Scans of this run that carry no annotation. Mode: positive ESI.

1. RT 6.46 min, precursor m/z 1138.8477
intense [50-100%]: 758.5696, 759.5703, 760.5732. moderate [15-50%]: 184.0728. faint [0-15%]: 185.0744, 597.4897, 761.5776, 780.5436, 781.5567.

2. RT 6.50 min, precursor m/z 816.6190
intense [50-100%]: 758.5694. moderate [15-50%]: 184.0723, 816.6068. faint [0-15%]: 631.5667, 675.5361, 808.5822.

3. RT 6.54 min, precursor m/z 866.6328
intense [50-100%]: 808.5851. moderate [15-50%]: 866.6364. faint [0-15%]: 184.0734, 681.5847, 783.5773.

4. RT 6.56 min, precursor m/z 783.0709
intense [50-100%]: 184.0734. faint [0-15%]: 86.0979, 125.0003, 185.0760, 598.4882, 624.5037, 721.4815, 748.4917, 758.5647, 759.5715, 780.5515, 781.0558, 781.5552, 783.0648.

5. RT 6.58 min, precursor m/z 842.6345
intense [50-100%]: 784.5853. moderate [15-50%]: 842.6341. faint [0-15%]: 184.0728, 659.5049, 759.5735, 783.4902.

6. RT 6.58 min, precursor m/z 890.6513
intense [50-100%]: 548.5409, 759.5671, 832.5819, 872.6490, 890.6555. moderate [15-50%]: 184.0731, 758.5706, 790.5739, 808.5801. faint [0-15%]: 236.2344, 264.2668, 566.5548, 625.5112, 786.4686, 786.4964, 807.5693, 830.5202, 846.5674.

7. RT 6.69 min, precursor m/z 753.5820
intense [50-100%]: 753.5883. moderate [15-50%]: 694.5150. faint [0-15%]: 570.5219, 612.5344.

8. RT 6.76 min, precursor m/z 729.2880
intense [50-100%]: 711.5995. moderate [15-50%]: 184.0721, 264.2697, 265.2706, 549.5479, 586.5248, 588.5325. faint [0-15%]: 253.2744, 282.2862, 530.5231, 531.5103, 531.5406, 533.5515, 548.5443, 567.5502, 587.5390, 710.6019, 711.6447.

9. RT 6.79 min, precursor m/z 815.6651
intense [50-100%]: 815.6611. moderate [15-50%]: 184.0727, 756.5004, 757.6202. faint [0-15%]: 185.0789, 186.0775, 630.5367, 630.5604, 632.5062, 635.6042, 739.6112, 742.5729, 755.5145, 755.6095, 797.6488, 797.6879, 810.5944, 810.6135.

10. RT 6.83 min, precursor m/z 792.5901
intense [50-100%]: 792.5812. moderate [15-50%]: 184.0730, 651.5337. faint [0-15%]: 526.3311, 734.5685.

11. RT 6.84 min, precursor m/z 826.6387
intense [50-100%]: 768.5906. moderate [15-50%]: 184.0726, 826.6352. faint [0-15%]: 185.0789, 627.5292, 651.5372, 743.5626, 766.5724, 766.5928, 766.6162, 795.6082, 817.5808.

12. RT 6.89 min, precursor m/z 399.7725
intense [50-100%]: 321.2105. faint [0-15%]: 84.9608, 86.0990, 125.0008, 162.9496, 163.0164, 166.0648, 295.1946, 319.1943, 399.7698.

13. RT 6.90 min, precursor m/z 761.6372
intense [50-100%]: 184.0728. moderate [15-50%]: 185.0754. faint [0-15%]: 86.0984, 125.0003, 184.9620, 496.3409, 497.3430, 505.3470, 578.5224, 759.1538.

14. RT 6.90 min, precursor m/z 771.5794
intense [50-100%]: 184.0734, 760.5843. moderate [15-50%]: 761.5913. faint [0-15%]: 185.0768, 504.3394, 577.5171, 599.5015, 723.4944.

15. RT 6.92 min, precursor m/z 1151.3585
intense [50-100%]: 760.5826, 782.5634. moderate [15-50%]: 1151.3560. faint [0-15%]: 184.0705, 599.5019, 723.4713, 723.5051, 724.5133, 761.5919, 774.6085, 780.0500, 780.5585, 783.5256, 783.5573, 783.5762, 784.5919.

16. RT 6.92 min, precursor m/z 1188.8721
intense [50-100%]: 760.5844, 782.5656, 856.5798, 1188.8708. moderate [15-50%]: 761.5818, 783.5703, 834.5995, 835.6050, 857.5840. faint [0-15%]: 184.0728, 599.4976, 673.5138, 723.4933, 724.4886, 761.6210, 784.5679, 797.5128, 808.5810.

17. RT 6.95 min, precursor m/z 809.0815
intense [50-100%]: 184.0734. faint [0-15%]: 125.0005, 185.0762, 625.5134, 626.5187, 749.5111, 750.5114, 760.5882, 761.5904, 782.5641, 783.5720, 784.5770, 786.6037, 787.6086, 788.6052, 789.6094, 791.6423, 798.5068.

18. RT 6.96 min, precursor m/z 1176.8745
intense [50-100%]: 760.5820, 782.5656, 810.5985, 1176.8625. moderate [15-50%]: 184.0750, 761.5845, 783.5742, 786.5984, 811.5994, 832.5801, 833.5795. faint [0-15%]: 735.5789, 758.5714, 762.5905, 773.5145, 784.5730, 808.5894, 834.5998.

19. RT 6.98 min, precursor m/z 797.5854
intense [50-100%]: 184.0724, 786.5971. moderate [15-50%]: 185.0759, 761.5845, 782.5597, 783.5683. faint [0-15%]: 186.0773, 625.5195, 627.5399, 628.5369, 724.5063, 749.5109, 760.5801, 761.6138, 762.5868, 768.5575, 784.5727, 787.5873.

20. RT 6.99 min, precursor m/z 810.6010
intense [50-100%]: 810.5951. moderate [15-50%]: 184.0721. faint [0-15%]: 86.0976, 124.9996, 184.8567, 184.9607, 185.0686, 185.1672, 524.3694, 526.3281, 808.0063.

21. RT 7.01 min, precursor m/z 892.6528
intense [50-100%]: 834.6009. moderate [15-50%]: 892.6465. faint [0-15%]: 184.0718, 526.3274, 608.3091, 626.5236, 707.5947, 761.5825, 761.6248, 787.6098, 789.6194, 809.5830, 810.5567, 810.5912, 832.5699, 834.5280.

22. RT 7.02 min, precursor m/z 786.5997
intense [50-100%]: 786.5958. moderate [15-50%]: 184.0720. faint [0-15%]: 86.0977, 124.9998, 166.0623, 184.8562, 184.9611, 185.0661, 185.1672, 502.3282, 506.3589, 524.3703, 603.5350, 784.0839.

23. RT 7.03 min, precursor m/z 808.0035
intense [50-100%]: 184.0729, 786.5972, 787.6014. moderate [15-50%]: 749.5083, 788.6052. faint [0-15%]: 124.9983, 185.0751, 186.0789, 603.5416, 625.5171, 789.5912.

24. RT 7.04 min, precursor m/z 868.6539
intense [50-100%]: 810.5999. moderate [15-50%]: 868.6487. faint [0-15%]: 184.0733.

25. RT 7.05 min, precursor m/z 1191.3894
intense [50-100%]: 786.6007, 810.5958. moderate [15-50%]: 787.6034, 808.5828, 809.5850, 1191.3888. faint [0-15%]: 184.0737, 625.5162, 626.5253, 749.5040, 750.5110, 788.6038, 811.6073.

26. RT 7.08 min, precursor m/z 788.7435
intense [50-100%]: 184.0729, 185.0760. moderate [15-50%]: 186.0780. faint [0-15%]: 125.0003, 786.0848.

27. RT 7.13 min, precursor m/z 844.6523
intense [50-100%]: 786.6013. moderate [15-50%]: 844.6518. faint [0-15%]: 184.0731.

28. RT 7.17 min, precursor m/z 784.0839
intense [50-100%]: 184.0733. faint [0-15%]: 125.0000, 185.0780, 600.5020, 724.5022, 725.5034, 750.5157, 758.5733, 759.5793, 759.6088, 760.5795, 760.6025, 762.5875, 780.5521, 781.5474, 781.6296, 782.0662, 782.5692.

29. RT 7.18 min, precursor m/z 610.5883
intense [50-100%]: 610.5836. faint [0-15%]: 59.0634, 264.2657, 283.2635, 312.2507, 313.2716, 314.2790, 315.2751, 336.2575, 337.2618, 338.2710, 339.2805, 369.3534, 534.5212, 575.4955, 575.5234, 592.5679, 593.5112.

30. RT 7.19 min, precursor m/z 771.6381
intense [50-100%]: 771.6281. moderate [15-50%]: 184.0734, 630.5537. faint [0-15%]: 629.5512, 753.6300.

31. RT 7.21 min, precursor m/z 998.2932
intense [50-100%]: 998.2866. moderate [15-50%]: 355.0694, 371.1008, 429.0879. faint [0-15%]: 221.0841, 223.0601, 266.9975, 281.0514, 297.0837, 341.0197, 415.0323, 445.1235, 503.1047, 519.1208, 519.1373, 741.1899, 963.2329, 963.2689.

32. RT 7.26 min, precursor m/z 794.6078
intense [50-100%]: 794.6008. moderate [15-50%]: 184.0736, 653.5509.

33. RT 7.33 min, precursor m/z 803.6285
intense [50-100%]: 579.5315. moderate [15-50%]: 184.0734, 745.5963. faint [0-15%]: 185.0773, 225.1002, 385.2720, 386.2792, 413.2759, 418.3098, 419.3085, 580.5372, 662.5507, 702.5535, 743.5262, 744.5635, 744.5920, 759.6428, 787.6071.

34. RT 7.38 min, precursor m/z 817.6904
intense [50-100%]: 759.6376, 817.6796. moderate [15-50%]: 184.0732. faint [0-15%]: 465.3465, 634.5241, 758.5199, 799.6642.

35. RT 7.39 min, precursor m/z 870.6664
intense [50-100%]: 812.6155. moderate [15-50%]: 870.6538. faint [0-15%]: 184.0735.

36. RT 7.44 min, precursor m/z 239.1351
intense [50-100%]: 84.0860, 105.0324, 155.0477, 163.0734, 197.0917. moderate [15-50%]: 102.0972, 110.0302, 127.0512, 170.0799, 197.1392. faint [0-15%]: 59.0528, 77.0441, 127.0839, 154.0842, 170.0848.

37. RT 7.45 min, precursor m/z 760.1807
intense [50-100%]: 184.0734. faint [0-15%]: 125.0003, 185.0759, 742.6224.

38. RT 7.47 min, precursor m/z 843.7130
intense [50-100%]: 785.6523. moderate [15-50%]: 184.0731, 843.7017. faint [0-15%]: 767.6497, 784.5415.

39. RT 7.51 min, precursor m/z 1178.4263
intense [50-100%]: 1178.4108. moderate [15-50%]: 784.5768, 785.6485. faint [0-15%]: 184.0721, 761.6503, 762.5912, 781.6281, 786.6107, 786.6523, 788.6208, 807.6343, 808.6106, 808.6531, 810.5641, 810.5923, 811.6171, 811.6722, 833.6317.

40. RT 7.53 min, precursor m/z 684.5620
intense [50-100%]: 339.2915, 684.5535. moderate [15-50%]: 385.2785, 649.5215, 667.5403. faint [0-15%]: 129.0553, 135.1184, 181.1113, 215.1683, 223.1350, 241.1604, 265.2523, 293.2314, 311.2369, 403.3060, 411.3040, 411.3209, 667.4750.

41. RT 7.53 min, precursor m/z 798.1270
intense [50-100%]: 184.0732, 788.6149. moderate [15-50%]: 762.5995, 784.5808, 785.6559, 789.6186, 790.6260. faint [0-15%]: 185.0748, 624.5709, 627.5334, 650.5775, 725.5087, 748.5535, 751.5329, 774.5698, 785.5894, 786.6583, 787.6483.

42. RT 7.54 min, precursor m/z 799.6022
intense [50-100%]: 184.0738, 788.6165. faint [0-15%]: 185.0777, 186.0790, 605.5532, 627.5392, 751.5250, 781.6562, 786.5987, 787.6635, 789.6214, 790.6266.

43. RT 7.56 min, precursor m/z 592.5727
intense [50-100%]: 574.5555. moderate [15-50%]: 262.2533, 592.5681. faint [0-15%]: 250.2545, 264.2650, 280.2640, 544.5489, 556.5438.

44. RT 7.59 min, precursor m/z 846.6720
intense [50-100%]: 788.6172. moderate [15-50%]: 846.6607. faint [0-15%]: 184.0742.

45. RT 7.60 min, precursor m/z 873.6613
intense [50-100%]: 873.6549. moderate [15-50%]: 786.5985, 815.6343. faint [0-15%]: 184.0732, 185.0770, 309.2774, 310.2899, 504.3485, 758.5699, 772.6169, 784.0909, 789.6343, 790.5846, 790.6229, 813.5951, 814.6271.

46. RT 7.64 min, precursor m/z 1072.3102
intense [50-100%]: 1072.3080. faint [0-15%]: 207.0364, 221.0848, 223.0639, 266.9988, 281.0515, 297.0836, 341.0192, 355.0707, 371.1024, 415.0403, 429.0885, 445.1186, 503.1090, 519.1439, 577.1261, 1012.7108, 1037.2736.

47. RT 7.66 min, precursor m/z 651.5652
intense [50-100%]: 651.5674. moderate [15-50%]: 59.0635. faint [0-15%]: 184.0694, 337.2766, 339.2923, 534.5085, 534.5305, 552.5457, 634.6022.

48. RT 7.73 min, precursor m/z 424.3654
intense [50-100%]: 239.1493, 424.3692. moderate [15-50%]: 133.0859, 407.3335. faint [0-15%]: 57.0747, 71.0917, 81.0699, 88.1163, 89.0609, 113.1300, 151.0993, 177.1154, 195.1215, 325.2874, 337.2119, 337.2333, 389.2927.

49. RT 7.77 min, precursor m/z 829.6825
intense [50-100%]: 829.6791. moderate [15-50%]: 184.0729. faint [0-15%]: 309.2795, 646.4771, 649.6347, 667.6483, 730.5735, 762.5863, 769.5222, 770.4670, 770.4944, 771.5914, 771.6196, 811.5990, 811.6677, 821.6503, 822.6616, 823.6596.

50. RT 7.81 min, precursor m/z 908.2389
intense [50-100%]: 908.2371. moderate [15-50%]: 355.0696, 371.1005, 445.1183. faint [0-15%]: 223.0639, 267.0010, 281.0512, 297.0836, 341.0158, 429.0861, 503.1054, 762.5963, 813.3957, 821.6302, 848.6034, 849.6565, 850.6522, 877.1024.

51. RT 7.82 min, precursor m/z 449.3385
intense [50-100%]: 59.0632, 419.3119, 449.3379. moderate [15-50%]: 410.3035. faint [0-15%]: 86.0992, 137.1343, 162.9420, 162.9487, 222.0247, 262.2492, 350.3363, 362.3877, 366.2185, 417.9826, 419.8151.

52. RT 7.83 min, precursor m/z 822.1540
intense [50-100%]: 184.0726, 762.5788, 763.5850. moderate [15-50%]: 638.5914, 639.5909. faint [0-15%]: 598.5938, 764.6007, 809.6627.

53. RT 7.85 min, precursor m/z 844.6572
intense [50-100%]: 786.6008. faint [0-15%]: 184.0723, 784.5847, 785.5432, 787.6140, 788.6086.

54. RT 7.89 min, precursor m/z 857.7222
intense [50-100%]: 799.6671. moderate [15-50%]: 184.0726, 857.7186. faint [0-15%]: 385.2756, 386.2754, 472.3497, 473.3549, 716.6194, 754.5455, 792.5521, 797.6334, 798.4970, 813.6941.

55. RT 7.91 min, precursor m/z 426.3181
intense [50-100%]: 426.3187. faint [0-15%]: 86.1033, 89.0620, 100.1115, 162.9443, 222.0210, 264.2703, 285.6890, 307.1991, 387.7774, 391.3604, 404.3292, 411.3143, 417.3142.

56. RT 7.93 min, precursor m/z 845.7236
intense [50-100%]: 787.6664. moderate [15-50%]: 184.0728, 845.7179. faint [0-15%]: 787.5911.

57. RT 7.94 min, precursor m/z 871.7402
intense [50-100%]: 813.6827. moderate [15-50%]: 871.7346. faint [0-15%]: 184.0731, 811.6620.

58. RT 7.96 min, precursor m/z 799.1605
intense [50-100%]: 184.0733, 787.6704, 788.6741. moderate [15-50%]: 750.5786, 751.5867, 799.1558. faint [0-15%]: 124.9999, 185.0776, 626.5851, 627.5866, 762.6025, 769.6003, 770.6741, 781.6633, 784.5704, 789.6844, 797.0866.

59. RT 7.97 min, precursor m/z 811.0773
intense [50-100%]: 627.5870, 751.5792. moderate [15-50%]: 184.0729, 752.5842, 792.6686. faint [0-15%]: 587.5896, 626.5827, 627.5397, 628.5911, 630.6188, 631.6158, 750.5826, 752.5308, 776.6018, 786.5943, 787.6588, 793.6774, 808.5780.

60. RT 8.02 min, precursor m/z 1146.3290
intense [50-100%]: 1146.3228. faint [0-15%]: 266.9964, 281.0527, 297.0862, 341.0170, 355.0704, 371.1013, 429.0887, 445.1198, 503.1083, 519.1412, 809.6446, 810.6433, 810.6714, 835.6660, 836.6725, 862.6742, 1111.2866.

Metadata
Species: Homo sapiens
This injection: method: positive mode; clinical group: Sudden Infant Death Syndrome; material: postmortem serum
Dataset: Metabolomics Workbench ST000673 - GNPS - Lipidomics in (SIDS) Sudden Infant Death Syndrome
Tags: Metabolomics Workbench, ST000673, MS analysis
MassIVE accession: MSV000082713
